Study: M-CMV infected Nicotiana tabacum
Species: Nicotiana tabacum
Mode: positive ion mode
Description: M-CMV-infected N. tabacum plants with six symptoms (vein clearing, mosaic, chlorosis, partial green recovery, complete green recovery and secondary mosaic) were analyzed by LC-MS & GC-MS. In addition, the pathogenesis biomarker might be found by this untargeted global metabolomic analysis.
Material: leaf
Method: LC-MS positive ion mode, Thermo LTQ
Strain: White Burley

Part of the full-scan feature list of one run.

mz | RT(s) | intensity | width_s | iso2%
154.8 | 1 | 4.0e5 | 2 | -
136.9 | 1 | 2.6e5 | 2 | -
151.0 | 1 | 1.3e5 | 2 | -
165.0 | 1 | 9.5e4 | 2 | -
146.1 | 32 | 5.0e5 | 5 | -
234.1 | 32 | 2.1e5 | 5 | -
348.4 | 32 | 6.0e4 | 5 | -
248.0 | 33 | 5.7e4 | 5 | -
122.9 | 33 | 5.1e6 | 5 | 15
138.8 | 33 | 3.1e6 | 5 | 2
166.7 | 33 | 3.1e6 | 5 | -
150.8 | 33 | 2.0e6 | 5 | -
136.8 | 33 | 1.1e6 | 5 | -
120.9 | 33 | 7.9e5 | 5 | -
105.0 | 33 | 7.4e5 | 5 | 14
152.9 | 33 | 6.7e5 | 5 | -
164.9 | 33 | 4.6e5 | 5 | -
152.0 | 33 | 4.3e5 | 5 | -
148.9 | 33 | 4.2e5 | 5 | -
184.6 | 33 | 3.0e5 | 5 | -
220.0 | 33 | 2.9e5 | 4 | -
119.0 | 33 | 2.6e5 | 5 | -
220.9 | 33 | 2.5e5 | 5 | 19
156.8 | 33 | 2.2e5 | 5 | -
250.6 | 33 | 2.1e5 | 5 | -
133.0 | 33 | 1.9e5 | 4 | -
135.0 | 33 | 1.7e5 | 4 | -
180.2 | 33 | 1.5e5 | 3 | -
178.9 | 33 | 1.1e5 | 5 | -
236.8 | 33 | 1.1e5 | 6 | -
147.1 | 33 | 1.0e5 | 5 | -
262.7 | 33 | 1.0e5 | 5 | -
232.8 | 34 | 2.2e5 | 5 | -
248.7 | 34 | 1.6e5 | 4 | -
142.9 | 34 | 6.8e4 | 5 | -
164.3 | 34 | 5.7e4 | 4 | -
180.8 | 34 | 3.5e5 | 6 | -
194.8 | 34 | 2.6e5 | 5 | -
89.1 | 34 | 1.3e5 | 5 | -
156.1 | 34 | 9.0e4 | 4 | -
179.9 | 34 | 8.5e4 | 3 | -
249.9 | 34 | 8.4e4 | 4 | -
246.9 | 34 | 7.8e4 | 5 | -
183.6 | 34 | 6.1e4 | 3 | -
177.0 | 34 | 5.6e4 | 5 | -
178.0 | 34 | 5.5e4 | 6 | -
218.9 | 34 | 7.5e5 | 5 | -
234.7 | 34 | 6.5e5 | 5 | -
194.2 | 34 | 8.5e4 | 5 | -
216.9 | 34 | 7.2e4 | 5 | -
186.8 | 36 | 7.4e4 | 3 | -
321.0 | 37 | 1.1e5 | 2 | -
337.0 | 37 | 6.2e4 | 2 | -
404.8 | 37 | 7.8e4 | 2 | -
488.8 | 37 | 5.8e4 | 2 | -
84.9 | 37 | 6.7e4 | 4 | -
290.9 | 38 | 1.0e6 | 2 | 28
207.0 | 38 | 9.2e5 | 2 | 23
168.8 | 38 | 7.2e5 | 2 | -
542.7 | 38 | 5.8e5 | 2 | -
374.7 | 38 | 4.8e5 | 2 | -
458.7 | 38 | 4.1e5 | 2 | -
544.8 | 38 | 2.9e5 | 2 | 21
626.7 | 38 | 2.2e5 | 2 | -
376.8 | 38 | 1.7e5 | 2 | -
710.7 | 38 | 1.1e5 | 2 | -
526.9 | 38 | 1.1e5 | 3 | -
794.6 | 38 | 8.9e4 | 2 | -
112.0 | 38 | 8.7e4 | 4 | -
712.6 | 38 | 8.3e4 | 2 | -
275.0 | 38 | 7.8e4 | 2 | -
358.9 | 38 | 7.4e4 | 2 | -
190.9 | 38 | 7.2e4 | 2 | -
510.7 | 38 | 7.2e4 | 2 | -
796.6 | 38 | 6.8e4 | 1 | -
460.8 | 38 | 1.6e5 | 2 | 22
628.6 | 38 | 1.1e5 | 2 | -
442.9 | 38 | 6.4e4 | 2 | -
426.8 | 38 | 5.6e4 | 2 | -
532.8 | 39 | 1.0e5 | 1 | -
534.8 | 39 | 7.7e4 | 2 | -
282.9 | 39 | 7.3e4 | 2 | -
280.9 | 39 | 7.2e4 | 2 | -
364.8 | 39 | 7.1e4 | 2 | -
196.9 | 39 | 6.0e4 | 2 | -
448.9 | 39 | 5.6e4 | 2 | -
219.1 | 39 | 2.0e5 | 2 | -
170.9 | 39 | 1.4e5 | 5 | -
112.9 | 39 | 1.2e5 | 2 | -
175.1 | 39 | 1.2e5 | 2 | -
243.2 | 39 | 1.1e5 | 1 | -
114.9 | 39 | 6.2e4 | 2 | -
210.0 | 39 | 5.4e4 | 2 | -
104.0 | 39 | 2.3e6 | 2 | 9
134.0 | 39 | 6.8e5 | 1 | -
225.1 | 39 | 2.5e5 | 2 | -
133.1 | 39 | 1.9e5 | 1 | -
90.0 | 39 | 1.6e5 | 1 | -
172.0 | 39 | 8.8e4 | 2 | -
147.0 | 40 | 1.8e6 | 2 | -
226.1 | 40 | 2.0e5 | 1 | -
321.0 | 40 | 1.0e5 | 1 | -
120.1 | 40 | 2.3e5 | 2 | -
188.0 | 40 | 1.0e5 | 3 | -
148.0 | 41 | 2.3e6 | 2 | 2
170.1 | 41 | 6.2e5 | 3 | -
339.2 | 41 | 2.4e5 | 2 | 6
202.0 | 41 | 2.3e5 | 3 | -
357.1 | 41 | 1.8e5 | 2 | -
187.2 | 41 | 1.2e5 | 4 | -
84.1 | 41 | 1.1e5 | 2 | -
206.1 | 41 | 1.1e5 | 4 | -
356.4 | 41 | 9.5e4 | 2 | -
338.2 | 41 | 8.9e4 | 2 | -
334.8 | 41 | 7.5e4 | 2 | -
152.1 | 41 | 6.7e4 | 3 | -
204.2 | 41 | 1.7e5 | 4 | -
168.2 | 42 | 9.7e4 | 6 | -
176.1 | 42 | 8.4e4 | 2 | -
205.1 | 42 | 1.1e6 | 4 | -
169.2 | 42 | 4.6e5 | 2 | -
286.1 | 42 | 6.3e4 | 4 | -
145.0 | 42 | 6.1e4 | 3 | -
166.1 | 42 | 5.3e4 | 2 | -
198.0 | 42 | 3.7e5 | 2 | 5
163.0 | 42 | 1.4e5 | 5 | -
309.2 | 42 | 6.3e4 | 2 | -
118.0 | 43 | 3.4e5 | 2 | -
242.1 | 43 | 1.4e5 | 1 | -
137.0 | 43 | 1.3e5 | 2 | -
154.1 | 43 | 6.2e4 | 3 | -
179.2 | 43 | 5.8e4 | 2 | -
138.0 | 44 | 2.1e5 | 2 | -
191.2 | 44 | 7.6e4 | 1 | -
374.3 | 44 | 1.9e5 | 3 | 8
93.0 | 44 | 7.3e4 | 4 | 4
150.1 | 45 | 9.5e4 | 2 | -
373.4 | 45 | 6.1e4 | 3 | -
116.0 | 45 | 4.5e5 | 2 | -
86.0 | 45 | 2.7e5 | 1 | -
234.1 | 45 | 8.0e4 | 1 | -
434.1 | 45 | 2.0e5 | 3 | 5
193.1 | 45 | 2.0e5 | 3 | -
370.2 | 45 | 6.0e4 | 2 | -
272.0 | 46 | 2.3e5 | 2 | -
226.1 | 46 | 1.7e5 | 3 | -
98.0 | 46 | 1.5e5 | 2 | -
118.0 | 47 | 1.4e5 | 2 | -
286.1 | 47 | 3.0e5 | 3 | -
131.1 | 47 | 1.8e5 | 2 | -
210.1 | 48 | 1.2e6 | 2 | 2
274.2 | 48 | 9.7e4 | 2 | -
242.1 | 49 | 6.4e4 | 7 | -
174.2 | 49 | 1.3e5 | 2 | -
255.1 | 49 | 5.6e5 | 2 | 2
360.1 | 49 | 3.5e5 | 2 | 3
335.2 | 50 | 1.4e5 | 2 | 4
144.1 | 50 | 1.9e5 | 2 | -
179.1 | 50 | 8.4e4 | 2 | -
150.1 | 51 | 1.0e5 | 2 | -
306.1 | 51 | 1.0e5 | 2 | -
102.0 | 51 | 5.5e5 | 2 | -
84.0 | 51 | 3.7e5 | 2 | -
247.4 | 51 | 7.0e4 | 2 | -
272.2 | 51 | 6.0e4 | 2 | -
172.1 | 52 | 3.3e5 | 2 | -
330.2 | 52 | 7.6e4 | 3 | -
161.1 | 53 | 7.4e4 | 2 | -
256.1 | 53 | 5.6e4 | 2 | -
152.0 | 53 | 1.9e6 | 3 | -
322.0 | 53 | 1.9e5 | 5 | 6
135.0 | 54 | 5.4e5 | 3 | -
136.0 | 54 | 3.1e6 | 2 | -
330.2 | 55 | 5.8e4 | 2 | -
146.1 | 56 | 3.5e5 | 2 | -
244.2 | 57 | 2.3e5 | 2 | -
118.0 | 57 | 1.1e6 | 2 | 1
515.4 | 57 | 1.5e5 | 2 | 5
220.1 | 58 | 6.0e4 | 2 | -
130.1 | 58 | 1.0e5 | 2 | -
256.1 | 60 | 2.4e5 | 2 | 4
186.1 | 60 | 1.5e5 | 2 | -
242.0 | 60 | 1.6e5 | 2 | -
132.1 | 62 | 1.7e5 | 2 | -
192.2 | 62 | 8.3e4 | 2 | -
168.1 | 62 | 1.3e5 | 2 | -
149.1 | 64 | 1.2e6 | 2 | -
170.0 | 65 | 4.3e6 | 2 | 1
338.9 | 65 | 2.3e5 | 2 | 2
515.4 | 65 | 1.4e5 | 2 | 7
240.2 | 65 | 2.8e5 | 2 | -
102.1 | 65 | 2.7e5 | 2 | -
142.1 | 66 | 6.8e4 | 2 | -
153.0 | 67 | 1.7e7 | 2 | 5
304.9 | 67 | 3.0e5 | 2 | 13
304.2 | 67 | 1.0e5 | 2 | -
150.1 | 68 | 1.3e5 | 2 | -
179.1 | 69 | 3.4e5 | 2 | -
240.2 | 69 | 2.3e5 | 2 | 3
341.3 | 69 | 6.0e4 | 2 | 9
163.1 | 70 | 5.4e7 | 2 | 1
325.8 | 70 | 1.1e5 | 2 | -
361.0 | 70 | 8.3e4 | 3 | -
324.9 | 70 | 2.4e5 | 5 | -
93.0 | 73 | 3.0e5 | 4 | -
159.1 | 75 | 1.0e5 | 11 | -
210.0 | 76 | 1.4e6 | 5 | -
515.4 | 76 | 5.1e5 | 2 | 5
438.0 | 76 | 1.6e5 | 5 | -
193.0 | 76 | 1.0e5 | 5 | -
258.3 | 76 | 5.3e4 | 2 | -
202.3 | 77 | 7.7e5 | 2 | -
222.1 | 77 | 1.2e5 | 7 | -
324.0 | 78 | 1.2e5 | 3 | -
179.1 | 78 | 4.0e5 | 2 | -
357.3 | 78 | 9.7e4 | 1 | -
332.2 | 79 | 2.0e5 | 2 | 3
161.1 | 79 | 3.8e6 | 2 | -
515.3 | 79 | 2.0e5 | 2 | 7
124.1 | 79 | 1.3e5 | 3 | -
130.1 | 80 | 7.0e4 | 2 | -
186.1 | 81 | 5.1e6 | 2 | 2
138.0 | 81 | 1.4e6 | 2 | 1
371.0 | 81 | 6.9e5 | 2 | 5
323.1 | 81 | 8.8e4 | 2 | -
96.2 | 81 | 5.8e4 | 3 | -
182.1 | 82 | 5.0e5 | 2 | -
367.0 | 82 | 9.8e4 | 2 | -
142.1 | 83 | 6.9e4 | 2 | -
245.1 | 83 | 4.8e5 | 2 | 4
489.0 | 83 | 6.3e4 | 2 | 11
256.0 | 85 | 2.5e5 | 2 | -
330.1 | 85 | 2.4e5 | 2 | -
168.1 | 86 | 1.2e5 | 2 | -
226.1 | 87 | 6.6e4 | 2 | -
205.1 | 87 | 1.4e5 | 3 | -
132.1 | 88 | 1.4e6 | 2 | 1
123.1 | 88 | 8.8e4 | 2 | -
176.2 | 88 | 6.0e4 | 2 | -
307.1 | 88 | 5.3e4 | 2 | 13
166.1 | 89 | 6.9e4 | 2 | -
135.0 | 91 | 1.8e7 | 2 | 1
269.0 | 91 | 6.4e5 | 2 | 2
268.3 | 91 | 1.4e5 | 3 | -
413.0 | 91 | 7.1e4 | 3 | 8
590.1 | 91 | 5.5e4 | 2 | -
207.9 | 91 | 9.1e4 | 2 | -
132.1 | 92 | 1.3e6 | 2 | -
266.0 | 92 | 9.0e4 | 2 | -
346.2 | 92 | 1.8e5 | 2 | -
348.3 | 92 | 1.4e5 | 2 | 2
284.1 | 93 | 3.8e5 | 2 | -
168.1 | 94 | 1.5e5 | 2 | -
126.0 | 94 | 8.7e4 | 2 | -
96.0 | 96 | 9.6e4 | 6 | -
169.1 | 98 | 2.2e5 | 2 | -
270.1 | 101 | 1.2e5 | 2 | -
161.0 | 101 | 8.3e4 | 3 | -
366.1 | 101 | 5.9e4 | 3 | -
88.0 | 101 | 4.7e6 | 2 | -
328.1 | 102 | 6.9e4 | 2 | -
168.1 | 103 | 6.9e4 | 2 | -
243.3 | 104 | 7.2e4 | 2 | -
443.4 | 104 | 6.4e4 | 1 | -
287.2 | 106 | 7.1e4 | 3 | -
270.1 | 106 | 3.4e5 | 2 | 3
282.1 | 106 | 2.3e5 | 3 | -
275.1 | 106 | 6.3e4 | 2 | -
220.1 | 109 | 5.1e5 | 2 | 6
439.2 | 109 | 5.3e4 | 2 | 19
185.1 | 111 | 6.3e4 | 3 | -
243.4 | 113 | 3.7e5 | 1 | 3
302.4 | 113 | 9.9e4 | 1 | -
485.5 | 113 | 9.4e4 | 1 | 6
174.2 | 113 | 5.1e6 | 2 | 1
347.2 | 113 | 1.9e5 | 2 | -
346.1 | 113 | 1.8e5 | 2 | -
345.3 | 113 | 1.2e5 | 2 | -
173.2 | 114 | 2.3e6 | 2 | -
172.2 | 114 | 1.6e6 | 2 | -
171.1 | 114 | 4.7e5 | 2 | -
344.2 | 114 | 7.7e4 | 2 | -
166.0 | 115 | 6.2e6 | 2 | 1
331.0 | 115 | 3.4e5 | 2 | 3
96.2 | 115 | 2.3e5 | 7 | -
188.1 | 115 | 8.7e4 | 2 | -
443.9 | 115 | 6.9e4 | 2 | -
243.0 | 117 | 7.5e4 | 1 | -
122.0 | 118 | 4.7e6 | 2 | -
400.1 | 118 | 7.1e4 | 3 | 8
195.0 | 118 | 6.9e4 | 3 | -
184.1 | 121 | 6.6e4 | 2 | -
348.1 | 121 | 5.8e4 | 2 | -
212.1 | 122 | 5.8e4 | 2 | -
316.3 | 123 | 1.9e5 | 2 | 5
265.2 | 125 | 9.2e4 | 2 | -
220.2 | 126 | 4.1e5 | 2 | -
385.0 | 126 | 9.9e4 | 2 | -
257.1 | 126 | 8.0e4 | 2 | -
242.2 | 126 | 6.5e4 | 2 | -
96.1 | 126 | 1.9e5 | 4 | -
250.2 | 127 | 9.8e4 | 2 | -
448.3 | 128 | 1.8e5 | 2 | 4
155.2 | 128 | 6.2e4 | 2 | -
364.2 | 129 | 5.3e4 | 2 | -
252.0 | 129 | 6.9e4 | 2 | -
319.3 | 131 | 1.7e5 | 2 | 4
173.1 | 132 | 6.6e4 | 2 | -
300.5 | 132 | 1.6e5 | 1 | -
599.5 | 132 | 8.9e4 | 2 | 7
161.1 | 133 | 1.6e5 | 2 | -
210.1 | 135 | 8.0e6 | 2 | 2
419.2 | 135 | 1.4e6 | 2 | 5
209.3 | 135 | 1.1e6 | 2 | -
418.5 | 135 | 5.3e5 | 3 | -
232.2 | 135 | 9.3e4 | 2 | -
488.2 | 135 | 7.2e4 | 2 | -
890.2 | 135 | 5.7e4 | 2 | -
418.3 | 135 | 1.4e5 | 3 | -
208.2 | 135 | 5.5e4 | 2 | -
205.1 | 136 | 8.2e5 | 2 | -
316.3 | 137 | 3.7e5 | 2 | 3
442.0 | 138 | 7.9e4 | 2 | -
295.2 | 138 | 7.9e4 | 3 | -
130.1 | 139 | 1.6e6 | 2 | -
407.9 | 139 | 5.6e4 | 2 | -
300.4 | 140 | 1.5e5 | 2 | -
545.1 | 140 | 1.8e5 | 2 | 7
194.0 | 141 | 5.6e4 | 2 | -
387.1 | 141 | 1.2e5 | 2 | -
318.2 | 142 | 9.3e4 | 2 | 4
442.1 | 144 | 6.2e4 | 2 | -
295.1 | 145 | 5.8e4 | 3 | -
583.7 | 146 | 5.7e4 | 4 | -
95.7 | 147 | 1.1e5 | 5 | -
355.0 | 149 | 1.3e5 | 2 | -
372.0 | 149 | 1.1e5 | 2 | -
294.9 | 150 | 6.6e4 | 2 | -
114.0 | 151 | 3.3e5 | 2 | -
96.2 | 152 | 2.5e5 | 12 | -
280.1 | 152 | 6.1e4 | 48 | -
300.2 | 152 | 6.0e4 | 2 | -
95.7 | 154 | 9.4e4 | 6 | -
318.1 | 154 | 6.6e4 | 2 | 6
197.1 | 157 | 6.6e5 | 2 | -
198.1 | 157 | 2.2e5 | 2 | -
195.9 | 157 | 1.1e5 | 23 | -
404.0 | 158 | 1.6e5 | 2 | -
409.3 | 158 | 5.8e4 | 2 | -
358.4 | 158 | 5.4e4 | 2 | -
169.1 | 159 | 2.9e6 | 2 | -
170.1 | 159 | 6.6e5 | 2 | -
470.4 | 159 | 3.0e5 | 2 | -
191.1 | 159 | 2.9e5 | 2 | -
359.1 | 159 | 1.7e5 | 2 | -
187.1 | 159 | 1.7e5 | 3 | -
360.1 | 159 | 9.3e4 | 2 | 6
192.1 | 159 | 7.7e4 | 2 | -
168.3 | 159 | 6.0e5 | 2 | -
254.2 | 159 | 1.2e5 | 2 | -
190.2 | 159 | 5.5e4 | 2 | -
493.5 | 159 | 9.8e4 | 5 | -
375.1 | 159 | 7.1e4 | 1 | -
353.2 | 159 | 5.9e4 | 3 | -
185.1 | 160 | 9.2e6 | 2 | -
368.9 | 160 | 1.9e6 | 1 | 3
207.1 | 160 | 1.0e6 | 2 | -
391.1 | 160 | 7.0e5 | 1 | 4
201.9 | 160 | 6.4e5 | 2 | -
390.4 | 160 | 2.3e5 | 2 | -
623.1 | 160 | 1.5e5 | 1 | 12
606.1 | 160 | 1.0e5 | 1 | 24
184.3 | 160 | 6.3e5 | 2 | -
206.1 | 161 | 6.4e4 | 2 | -
357.4 | 162 | 6.9e4 | 2 | -
347.4 | 162 | 6.5e4 | 2 | 9
195.9 | 162 | 9.0e4 | 6 | -
344.3 | 163 | 6.1e4 | 2 | -
200.1 | 166 | 2.2e7 | 2 | -
202.1 | 166 | 6.9e6 | 2 | 1
398.9 | 166 | 4.4e5 | 2 | -
400.9 | 166 | 2.7e5 | 2 | 13
224.2 | 166 | 7.2e4 | 2 | -
222.1 | 166 | 1.5e5 | 2 | -
477.9 | 166 | 1.4e5 | 2 | 27
272.8 | 166 | 8.8e4 | 2 | -
331.2 | 166 | 7.5e4 | 2 | 24
851.9 | 166 | 5.7e4 | 2 | -
398.3 | 167 | 6.6e4 | 3 | -
430.4 | 168 | 7.1e4 | 2 | 12
406.1 | 169 | 1.2e5 | 2 | -
411.4 | 169 | 1.0e5 | 2 | -
266.0 | 170 | 7.1e4 | 2 | -
370.1 | 170 | 5.9e4 | 2 | 24
312.2 | 170 | 5.9e4 | 2 | -
252.0 | 171 | 5.8e4 | 2 | -
257.2 | 171 | 5.7e4 | 2 | -
420.3 | 172 | 1.9e5 | 3 | 5
425.3 | 172 | 7.6e4 | 2 | -
288.2 | 173 | 2.1e5 | 2 | 5
